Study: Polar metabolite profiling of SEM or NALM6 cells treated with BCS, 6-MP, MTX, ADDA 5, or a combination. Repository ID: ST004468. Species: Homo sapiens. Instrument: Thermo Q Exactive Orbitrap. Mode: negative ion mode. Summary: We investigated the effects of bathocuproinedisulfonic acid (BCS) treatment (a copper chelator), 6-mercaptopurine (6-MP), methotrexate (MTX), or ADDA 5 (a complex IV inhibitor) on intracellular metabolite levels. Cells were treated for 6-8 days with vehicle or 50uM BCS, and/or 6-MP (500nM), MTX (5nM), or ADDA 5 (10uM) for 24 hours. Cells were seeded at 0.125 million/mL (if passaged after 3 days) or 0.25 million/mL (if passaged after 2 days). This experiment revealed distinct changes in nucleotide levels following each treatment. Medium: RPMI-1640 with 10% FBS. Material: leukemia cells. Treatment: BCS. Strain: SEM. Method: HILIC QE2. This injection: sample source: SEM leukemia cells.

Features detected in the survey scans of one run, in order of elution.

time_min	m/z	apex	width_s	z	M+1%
2.92	766.544	2.0e5	10	-	-
2.92	821.577	2.0e5	12	-	-
2.92	211.073	1.9e5	15	-	-
2.92	210.041	1.9e5	21	-	-
2.92	180.042	1.9e5	12	-	-
2.92	750.549	1.8e5	10	-	-
2.92	181.015	1.7e5	13	-	-
2.92	848.606	1.7e5	12	-	-
2.94	190.063	2.0e5	6	-	-
2.96	118.006	1.9e5	27	-	-
2.99	121.001	2.5e6	24	-	-
2.99	107.037	2.0e6	6	-	-
2.99	150.003	1.8e6	18	-	-
2.99	339.029	1.5e6	15	1	14
2.99	98.025	1.2e6	15	-	-
2.99	87.009	1.2e6	13	-	-
2.99	96.960	1.1e6	9	-	-
2.99	147.021	9.3e5	24	-	-
2.99	181.063	8.2e5	19	-	-
2.99	81.046	8.2e5	28	-	-
2.99	99.020	7.9e5	6	-	-
2.99	175.026	7.3e5	22	-	-
2.99	107.026	6.5e5	6	-	-
2.99	113.037	5.9e5	9	-	-
2.99	353.049	5.8e5	10	1	17
2.99	78.986	5.0e5	6	-	-
2.99	164.048	4.8e5	15	-	-
2.99	265.029	4.3e5	9	1	13
2.99	153.068	4.2e5	24	-	-
2.99	166.063	4.2e5	9	-	-
2.99	137.073	4.0e5	10	-	-
2.99	138.032	4.0e5	13	-	-
2.99	140.048	4.0e5	9	-	-
2.99	209.003	3.9e5	13	-	-
2.99	141.032	3.6e5	9	-	-
2.99	126.032	3.1e5	9	-	-
2.99	119.977	3.1e5	9	-	-
2.99	135.022	2.9e5	18	-	-
2.99	176.048	2.8e5	15	-	-
2.99	257.981	2.8e5	3	-	-
2.99	295.039	2.6e5	9	-	-
2.99	116.037	2.6e5	12	-	-
2.99	72.993	2.6e5	9	-	-
2.99	100.004	2.2e5	9	-	-
2.99	577.089	2.1e5	20	-	-
2.99	563.020	2.1e5	15	1	15
2.99	160.064	2.1e5	9	-	-
2.99	113.001	2.0e5	22	-	-
2.99	115.053	1.9e5	19	-	-
2.99	137.048	1.9e5	10	-	-
2.99	245.971	1.9e5	3	-	-
2.99	170.996	1.9e5	19	-	-
2.99	309.019	1.8e5	17	-	-
2.99	165.079	1.8e5	13	-	-
2.99	177.043	1.8e5	9	-	-
2.99	101.025	1.8e5	19	-	-
2.99	103.004	1.7e5	6	-	-
2.99	191.095	1.7e5	9	-	-
2.99	161.084	1.7e5	9	-	-
3.01	222.982	3.0e6	7	1	9
3.01	446.971	1.0e6	6	1	18
3.01	100.040	7.6e5	10	-	-
3.04	121.031	1.2e6	10	-	-
3.06	76.970	2.4e5	27	-	-
3.11	73.017	2.3e5	4	-	-
3.14	397.947	2.8e6	4	1	16
3.14	366.970	1.9e6	4	-	-
3.14	490.881	1.6e6	4	1	17
3.14	122.008	8.0e5	6	-	-
3.14	322.980	6.4e5	4	-	-
3.14	192.031	6.4e5	6	-	-
3.14	442.932	6.0e5	4	1	14
3.14	256.046	5.6e5	4	1	10
3.14	407.001	5.4e5	4	-	-
3.14	220.019	3.9e5	4	-	-
3.14	545.044	3.3e5	4	1	21
3.14	564.003	3.0e5	8	1	24
3.14	512.061	2.7e5	6	1	26
3.14	151.995	2.1e5	25	-	-
3.14	449.012	2.0e5	4	-	-
3.14	108.005	1.9e5	12	-	-
3.14	118.031	1.9e5	6	-	-
3.14	197.997	1.8e5	9	-	-
3.14	522.853	1.7e5	6	-	-
3.14	526.131	1.7e5	4	-	-
3.16	222.982	2.8e6	3	1	9
3.16	121.042	2.3e6	10	-	-
3.16	198.991	1.9e6	25	1	12
3.16	237.052	1.2e6	3	-	-
3.16	446.971	9.9e5	4	-	-
3.16	209.057	7.2e5	7	-	-
3.16	340.013	2.6e5	6	-	-
3.16	219.041	2.6e5	7	-	-
3.16	253.047	2.1e5	5	-	-
3.16	186.114	1.7e5	24	-	-
3.21	91.030	1.5e6	24	-	-
3.21	82.041	1.0e6	10	-	-
3.21	92.025	9.9e5	24	-	-
3.21	110.037	8.7e5	15	-	-
3.21	97.041	6.0e5	10	-	-
3.21	82.030	5.4e5	24	-	-
3.21	114.021	3.7e5	10	-	-
3.21	126.032	3.2e5	9	-	-
3.21	108.058	3.1e5	24	-	-
3.21	93.009	2.6e5	10	-	-
3.21	94.030	2.2e5	24	-	-
3.21	97.004	1.8e5	10	-	-
3.21	116.037	1.8e5	10	-	-
3.21	124.016	1.8e5	9	-	-
3.21	115.053	1.7e5	9	-	-
3.24	124.995	4.8e5	6	-	-
3.24	120.022	3.9e5	15	-	-
3.24	150.032	3.4e5	16	-	-
3.24	179.058	2.7e5	15	-	-
3.24	191.058	2.5e5	13	-	-
3.24	176.048	2.5e5	13	-	-
3.24	274.002	2.2e5	3	-	-
3.24	162.032	2.1e5	12	-	-
3.24	180.042	1.9e5	6	-	-
3.24	172.959	1.9e5	4	-	-
3.24	190.063	1.7e5	10	-	-
3.24	203.058	1.7e5	9	-	-
3.24	206.094	1.7e5	10	-	-
3.24	137.048	1.7e5	10	-	-
3.26	228.951	8.4e5	4	-	-
3.26	76.970	2.7e5	9	-	-
3.26	260.923	2.7e5	4	-	-
3.31	142.042	1.7e5	6	-	-
3.33	228.951	2.0e6	3	-	-
3.33	132.058	1.8e6	13	1	7
3.33	120.058	1.2e6	15	-	-
3.33	138.003	1.1e6	7	-	-
3.33	131.038	1.0e6	6	-	-
3.33	157.053	7.1e5	9	-	-
3.33	147.069	6.1e5	12	-	-
3.33	116.027	4.6e5	13	-	-
3.33	160.053	4.0e5	12	-	-
3.33	146.037	3.8e5	13	-	-
3.33	173.048	3.3e5	12	-	-
3.33	202.074	2.4e5	15	-	-
3.33	174.068	2.3e5	12	-	-
3.33	185.084	2.2e5	6	-	-
3.33	159.032	2.1e5	6	-	-
3.33	173.084	2.1e5	15	-	-
3.33	200.095	2.0e5	6	-	-
3.33	201.079	2.0e5	13	-	-
3.33	193.074	2.0e5	15	-	-
3.33	190.074	2.0e5	13	-	-
3.33	115.032	1.9e5	6	-	-
3.33	216.089	1.9e5	12	-	-
3.33	205.074	1.8e5	13	-	-
3.33	156.058	1.7e5	6	-	-
3.33	158.037	1.7e5	12	-	-
3.36	287.997	2.7e5	19	-	-
3.36	175.052	2.1e5	13	-	-
3.38	379.992	2.5e5	16	-	-
3.38	90.010	3.2e5	7	-	-
3.41	80.965	2.8e6	6	-	-
3.41	135.031	9.2e5	15	-	-
3.41	220.019	2.0e5	6	-	-
3.41	197.003	1.8e5	56	-	-
3.43	170.011	2.2e6	16	1	8
3.43	89.024	8.1e5	15	-	-
3.43	117.021	7.9e5	15	-	-
3.43	186.005	6.0e5	15	-	-
3.43	161.010	3.0e5	9	-	-
3.43	321.965	2.6e5	18	-	-
3.46	150.003	1.1e6	9	-	-
3.46	322.980	6.1e5	3	-	-
3.46	122.008	6.0e5	6	-	-
3.46	140.000	3.4e5	6	-	-
3.46	152.000	2.9e5	18	-	-
3.48	427.927	2.6e5	6	-	-
3.48	427.172	1.7e5	7	-	-
3.48	107.037	2.3e6	9	-	-
3.48	124.053	1.3e6	34	-	-
3.48	122.037	1.3e6	19	-	-
3.48	145.053	1.2e6	15	-	-
3.48	125.037	1.2e6	6	-	-
3.48	118.043	1.0e6	29	-	-
3.48	111.021	1.0e6	18	-	-
3.48	150.068	9.0e5	31	-	-
3.48	164.048	7.6e5	4	-	-
3.48	96.009	6.8e5	9	-	-
3.48	113.037	6.4e5	6	-	-
3.48	177.079	6.2e5	18	-	-
3.48	108.021	6.2e5	9	-	-
3.48	97.041	5.8e5	19	-	-
3.48	140.048	5.8e5	6	-	-
3.48	161.048	5.5e5	4	-	-
3.48	178.063	4.6e5	4	-	-
3.48	320.973	4.1e5	13	-	-
3.48	112.005	3.3e5	6	-	-
3.48	119.977	3.1e5	4	-	-
3.48	98.036	3.0e5	6	-	-
3.48	72.993	2.7e5	7	-	-
3.48	165.043	2.5e5	4	-	-
3.48	96.057	2.5e5	10	-	-
3.48	134.074	2.4e5	21	-	-
3.48	212.966	2.3e5	7	-	-
